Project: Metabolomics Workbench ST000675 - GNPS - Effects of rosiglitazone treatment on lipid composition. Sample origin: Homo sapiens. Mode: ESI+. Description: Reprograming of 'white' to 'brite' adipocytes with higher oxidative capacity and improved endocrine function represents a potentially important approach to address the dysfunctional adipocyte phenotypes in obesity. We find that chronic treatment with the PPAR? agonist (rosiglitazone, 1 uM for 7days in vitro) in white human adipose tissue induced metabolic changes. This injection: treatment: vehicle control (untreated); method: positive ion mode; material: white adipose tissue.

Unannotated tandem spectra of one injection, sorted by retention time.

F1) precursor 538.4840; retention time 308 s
m/z 88.117: 105
m/z 169.055: 292
m/z 223.061: 335
m/z 281.064: 752
m/z 497.278: 1000
m/z 538.485: 520

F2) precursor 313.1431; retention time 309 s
m/z 91.055: 659
m/z 149.024: 1000
m/z 205.085: 296

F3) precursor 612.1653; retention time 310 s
m/z 207.030: 206
m/z 223.062: 391
m/z 266.998: 152
m/z 281.052: 1000
m/z 297.075: 214
m/z 297.089: 235
m/z 355.073: 760
m/z 371.096: 100
m/z 595.144: 286
m/z 612.160: 371

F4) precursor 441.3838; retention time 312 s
m/z 81.074: 959
m/z 88.110: 1000

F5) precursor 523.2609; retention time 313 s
m/z 129.067: 87
m/z 131.058: 157
m/z 131.083: 140
m/z 144.057: 110
m/z 159.020: 115
m/z 159.080: 558
m/z 215.081: 97
m/z 253.121: 146
m/z 432.355: 550
m/z 523.253: 1000

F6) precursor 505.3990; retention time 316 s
m/z 59.063: 116
m/z 59.067: 34
m/z 74.095: 50
m/z 179.103: 20
m/z 209.117: 159
m/z 263.053: 48
m/z 263.060: 107
m/z 425.335: 91
m/z 431.350: 91
m/z 505.404: 1000

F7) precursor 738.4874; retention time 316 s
m/z 88.111: 96
m/z 118.127: 48
m/z 549.509: 309
m/z 738.488: 1000

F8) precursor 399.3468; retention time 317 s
m/z 57.072: 209
m/z 59.060: 91
m/z 59.068: 121
m/z 101.058: 159
m/z 199.062: 223
m/z 299.169: 1000
m/z 338.976: 145
m/z 399.346: 158

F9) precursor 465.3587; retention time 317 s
m/z 163.111: 29
m/z 165.093: 70
m/z 166.064: 26
m/z 166.095: 63
m/z 219.137: 34
m/z 420.360: 25
m/z 429.375: 28
m/z 430.377: 1000
m/z 432.360: 224
m/z 448.391: 236

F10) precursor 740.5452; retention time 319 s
m/z 59.067: 44
m/z 680.329: 149
m/z 740.538: 1000

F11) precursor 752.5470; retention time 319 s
m/z 132.138: 1000
m/z 388.916: 65
m/z 425.320: 90
m/z 476.319: 95
m/z 547.478: 77
m/z 569.449: 521
m/z 653.426: 186
m/z 693.442: 427
m/z 693.487: 115
m/z 717.523: 117

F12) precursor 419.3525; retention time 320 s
m/z 85.104: 40
m/z 125.058: 49
m/z 127.149: 147
m/z 149.020: 691
m/z 153.057: 1000
m/z 336.189: 240

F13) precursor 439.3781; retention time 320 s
m/z 121.099: 119
m/z 121.112: 239
m/z 289.183: 185
m/z 411.315: 881
m/z 439.377: 1000

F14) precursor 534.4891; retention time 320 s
m/z 59.064: 63
m/z 88.113: 1000
m/z 171.142: 80
m/z 397.039: 285
m/z 411.080: 41
m/z 439.119: 342
m/z 493.229: 91

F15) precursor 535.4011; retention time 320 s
m/z 153.127: 38
m/z 155.073: 55
m/z 189.128: 31
m/z 207.138: 508
m/z 217.121: 47
m/z 235.136: 135
m/z 253.144: 114
m/z 475.271: 28
m/z 517.368: 29
m/z 535.400: 1000

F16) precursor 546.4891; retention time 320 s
m/z 88.119: 79
m/z 100.112: 847
m/z 429.373: 29
m/z 473.306: 167
m/z 528.345: 32
m/z 529.365: 225
m/z 546.492: 1000

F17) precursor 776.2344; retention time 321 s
m/z 267.000: 81
m/z 281.052: 160
m/z 341.017: 167
m/z 355.070: 364
m/z 371.101: 339
m/z 429.090: 194
m/z 445.118: 168
m/z 503.106: 145
m/z 741.197: 157
m/z 776.232: 1000

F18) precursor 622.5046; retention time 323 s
m/z 223.047: 112
m/z 279.123: 126
m/z 280.113: 138
m/z 335.181: 219
m/z 336.183: 130
m/z 397.060: 106
m/z 454.128: 131
m/z 509.199: 150
m/z 510.193: 1000
m/z 566.255: 576

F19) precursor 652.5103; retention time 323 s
m/z 88.111: 40
m/z 102.132: 29
m/z 337.276: 78
m/z 617.515: 106
m/z 652.511: 1000

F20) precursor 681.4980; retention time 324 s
m/z 219.180: 66
m/z 279.115: 75
m/z 453.121: 89
m/z 509.172: 112
m/z 509.191: 228
m/z 565.246: 244
m/z 621.306: 1000
m/z 622.312: 98
m/z 664.468: 87
m/z 681.506: 161

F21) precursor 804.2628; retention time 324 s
m/z 717.452: 34
m/z 804.270: 1000

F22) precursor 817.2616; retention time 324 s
m/z 59.063: 76
m/z 179.104: 72
m/z 219.166: 53
m/z 219.183: 132
m/z 220.178: 80
m/z 632.346: 180
m/z 800.508: 202
m/z 817.267: 1000

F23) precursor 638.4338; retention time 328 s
m/z 88.114: 48
m/z 223.050: 33
m/z 271.206: 30
m/z 279.113: 34
m/z 335.180: 47
m/z 453.123: 75
m/z 509.186: 247
m/z 565.251: 193
m/z 621.312: 1000
m/z 638.434: 139

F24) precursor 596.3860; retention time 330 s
m/z 281.049: 21
m/z 327.084: 80
m/z 383.147: 127
m/z 439.207: 506
m/z 495.249: 18
m/z 495.273: 163
m/z 551.323: 458
m/z 551.348: 94
m/z 596.386: 1000

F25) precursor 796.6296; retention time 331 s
m/z 467.382: 309
m/z 483.369: 252
m/z 505.351: 636
m/z 523.361: 173
m/z 589.484: 275
m/z 591.493: 184
m/z 637.452: 353
m/z 743.587: 198
m/z 761.608: 1000
m/z 779.607: 254

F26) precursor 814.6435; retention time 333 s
m/z 227.129: 416
m/z 395.242: 336
m/z 483.370: 1000
m/z 505.357: 349
m/z 507.362: 481
m/z 523.358: 435
m/z 575.503: 552
m/z 651.481: 796
m/z 745.599: 470
m/z 756.558: 778

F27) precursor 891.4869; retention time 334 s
m/z 610.321: 137
m/z 611.298: 38
m/z 611.330: 163
m/z 613.518: 141
m/z 614.523: 813
m/z 806.508: 1000
m/z 829.479: 140
m/z 831.569: 60
m/z 874.551: 222
m/z 891.482: 964

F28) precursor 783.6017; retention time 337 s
m/z 219.174: 257
m/z 385.343: 107
m/z 509.349: 245
m/z 510.352: 438
m/z 542.492: 184
m/z 592.502: 374
m/z 666.483: 397
m/z 725.556: 1000
m/z 748.581: 611
m/z 766.592: 988

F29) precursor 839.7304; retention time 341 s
m/z 385.346: 1000
m/z 494.389: 28
m/z 505.349: 20
m/z 837.033: 25
m/z 839.726: 298

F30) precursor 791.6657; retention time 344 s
m/z 407.329: 1000
m/z 773.569: 29
m/z 791.674: 572

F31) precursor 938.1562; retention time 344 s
m/z 309.276: 880
m/z 309.303: 146
m/z 310.283: 439
m/z 929.127: 84
m/z 938.158: 1000

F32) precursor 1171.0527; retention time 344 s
m/z 385.344: 539
m/z 708.417: 45
m/z 769.686: 1000
m/z 786.730: 48
m/z 1171.049: 63

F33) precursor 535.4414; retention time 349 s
m/z 257.209: 86
m/z 335.262: 98
m/z 398.048: 71
m/z 440.129: 58
m/z 474.237: 97
m/z 475.300: 170
m/z 478.335: 78
m/z 514.723: 81
m/z 517.422: 329
m/z 535.436: 1000

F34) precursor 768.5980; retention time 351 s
m/z 439.329: 268
m/z 439.348: 268
m/z 453.349: 408
m/z 461.331: 389
m/z 465.357: 722
m/z 495.353: 332
m/z 549.461: 300
m/z 579.521: 1000
m/z 732.536: 231
m/z 750.542: 292

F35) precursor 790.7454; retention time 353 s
m/z 184.071: 91
m/z 369.353: 908
m/z 404.391: 384
m/z 603.540: 97
m/z 604.519: 46
m/z 604.543: 92
m/z 605.545: 1000
m/z 649.519: 147
m/z 732.551: 297
m/z 772.571: 45

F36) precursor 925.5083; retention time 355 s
m/z 310.288: 6
m/z 341.302: 26
m/z 479.184: 8
m/z 562.449: 13
m/z 567.207: 39
m/z 580.457: 9
m/z 781.479: 27
m/z 838.640: 11
m/z 872.699: 22
m/z 925.513: 1000

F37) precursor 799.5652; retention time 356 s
m/z 453.354: 27
m/z 484.355: 26
m/z 484.385: 53
m/z 508.385: 40
m/z 526.385: 26
m/z 739.556: 139
m/z 746.612: 67
m/z 764.598: 77
m/z 781.527: 28
m/z 799.569: 1000

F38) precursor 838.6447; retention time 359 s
m/z 507.374: 128
m/z 511.371: 65
m/z 547.371: 57
m/z 597.485: 50
m/z 653.548: 411
m/z 721.463: 84
m/z 780.548: 285
m/z 787.629: 65
m/z 803.573: 46
m/z 838.646: 1000

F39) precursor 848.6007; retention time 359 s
m/z 184.076: 55
m/z 309.281: 148
m/z 537.396: 38
m/z 553.334: 58
m/z 575.503: 103
m/z 758.566: 56
m/z 771.508: 45
m/z 771.531: 108
m/z 799.518: 69
m/z 848.607: 1000

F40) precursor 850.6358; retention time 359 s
m/z 281.052: 237
m/z 341.016: 278
m/z 355.071: 917
m/z 371.103: 675
m/z 417.374: 457
m/z 429.091: 333
m/z 445.120: 381
m/z 503.107: 181
m/z 815.208: 309
m/z 850.642: 1000

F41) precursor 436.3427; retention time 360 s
m/z 149.020: 1000
m/z 152.072: 211
m/z 153.078: 212
m/z 167.035: 49
m/z 391.274: 716
m/z 391.287: 151
m/z 419.382: 875
m/z 419.399: 429
m/z 436.339: 307

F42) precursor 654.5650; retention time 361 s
m/z 337.277: 216
m/z 339.288: 282
m/z 545.474: 103
m/z 581.252: 144
m/z 601.523: 1000
m/z 601.608: 62
m/z 619.531: 936
m/z 637.308: 359
m/z 637.524: 79
m/z 654.571: 565

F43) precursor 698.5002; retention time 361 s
m/z 119.087: 197
m/z 362.248: 24
m/z 388.258: 31
m/z 413.317: 22
m/z 547.405: 51
m/z 663.511: 23
m/z 681.416: 32
m/z 681.471: 1000
m/z 698.501: 657

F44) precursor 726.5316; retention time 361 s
m/z 119.079: 23
m/z 119.087: 117
m/z 681.484: 394
m/z 726.536: 1000

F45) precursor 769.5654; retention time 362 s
m/z 146.984: 22
m/z 184.073: 215
m/z 502.318: 23
m/z 575.494: 44
m/z 597.478: 141
m/z 721.473: 123
m/z 721.512: 33
m/z 758.570: 1000
m/z 759.574: 96

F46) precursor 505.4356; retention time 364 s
m/z 59.064: 440
m/z 165.093: 24
m/z 416.343: 155
m/z 417.382: 39
m/z 418.361: 78
m/z 429.371: 79
m/z 505.439: 1000

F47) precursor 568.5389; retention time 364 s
m/z 283.203: 159
m/z 325.237: 368
m/z 339.296: 145
m/z 349.250: 117
m/z 439.196: 197
m/z 488.360: 672
m/z 495.262: 157
m/z 551.414: 221
m/z 551.451: 184
m/z 568.547: 1000

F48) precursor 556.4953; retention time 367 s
m/z 133.087: 18
m/z 285.115: 31
m/z 316.133: 124
m/z 371.229: 48
m/z 498.410: 23
m/z 521.358: 24
m/z 521.440: 31
m/z 539.413: 28
m/z 554.725: 17
m/z 556.493: 1000

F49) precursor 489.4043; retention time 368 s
m/z 59.063: 99
m/z 149.098: 86
m/z 165.100: 44
m/z 177.086: 112
m/z 416.345: 54
m/z 416.366: 145
m/z 429.372: 189
m/z 431.335: 37
m/z 471.391: 115
m/z 489.410: 1000

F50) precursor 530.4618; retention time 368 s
m/z 257.206: 54
m/z 286.244: 114
m/z 312.263: 59
m/z 341.266: 84
m/z 355.290: 287
m/z 369.296: 211
m/z 455.342: 45
m/z 495.433: 1000
m/z 513.428: 48
m/z 513.451: 81

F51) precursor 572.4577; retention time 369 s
m/z 59.068: 54
m/z 171.119: 66
m/z 195.120: 47
m/z 252.984: 94
m/z 284.166: 57
m/z 521.315: 352
m/z 537.321: 98
m/z 537.354: 78
m/z 537.443: 215
m/z 572.452: 1000

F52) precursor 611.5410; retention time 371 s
m/z 59.063: 39
m/z 100.115: 114
m/z 469.378: 274
m/z 575.400: 121
m/z 576.499: 182
m/z 576.514: 61
m/z 593.501: 462
m/z 611.541: 1000

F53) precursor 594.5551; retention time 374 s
m/z 59.064: 112
m/z 59.068: 14
m/z 59.077: 19
m/z 151.149: 60
m/z 355.068: 92
m/z 371.104: 234
m/z 429.084: 101
m/z 577.440: 117
m/z 577.516: 88
m/z 594.557: 1000

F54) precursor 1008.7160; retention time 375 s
m/z 59.061: 1000
m/z 507.424: 503
m/z 631.516: 841
m/z 864.592: 984

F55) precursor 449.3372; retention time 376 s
m/z 59.066: 434
m/z 449.335: 1000

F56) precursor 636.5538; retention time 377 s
m/z 100.112: 329
m/z 100.123: 83
m/z 320.197: 149
m/z 351.250: 52
m/z 576.414: 533
m/z 618.511: 1000

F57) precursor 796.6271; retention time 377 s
m/z 277.216: 37
m/z 465.356: 44
m/z 467.371: 191
m/z 489.358: 83
m/z 505.351: 194
m/z 589.482: 131
m/z 727.590: 66
m/z 743.594: 48
m/z 761.581: 39
m/z 796.627: 1000

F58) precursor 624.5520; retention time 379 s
m/z 88.076: 84
m/z 88.110: 147
m/z 100.115: 90
m/z 250.251: 35
m/z 313.275: 119
m/z 437.364: 188
m/z 507.500: 227
m/z 589.489: 272
m/z 624.549: 1000

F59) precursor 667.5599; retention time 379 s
m/z 59.063: 236
m/z 393.258: 253
m/z 394.273: 206
m/z 585.426: 154
m/z 585.459: 231
m/z 614.491: 198
m/z 622.310: 1000
m/z 632.502: 642
m/z 650.488: 529
m/z 667.561: 524

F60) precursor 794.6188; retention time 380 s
m/z 184.071: 450
m/z 521.341: 438
m/z 611.499: 575
m/z 735.492: 879
m/z 735.577: 560
m/z 736.579: 1000
m/z 741.580: 361
m/z 759.584: 325
m/z 759.623: 624
m/z 777.580: 288
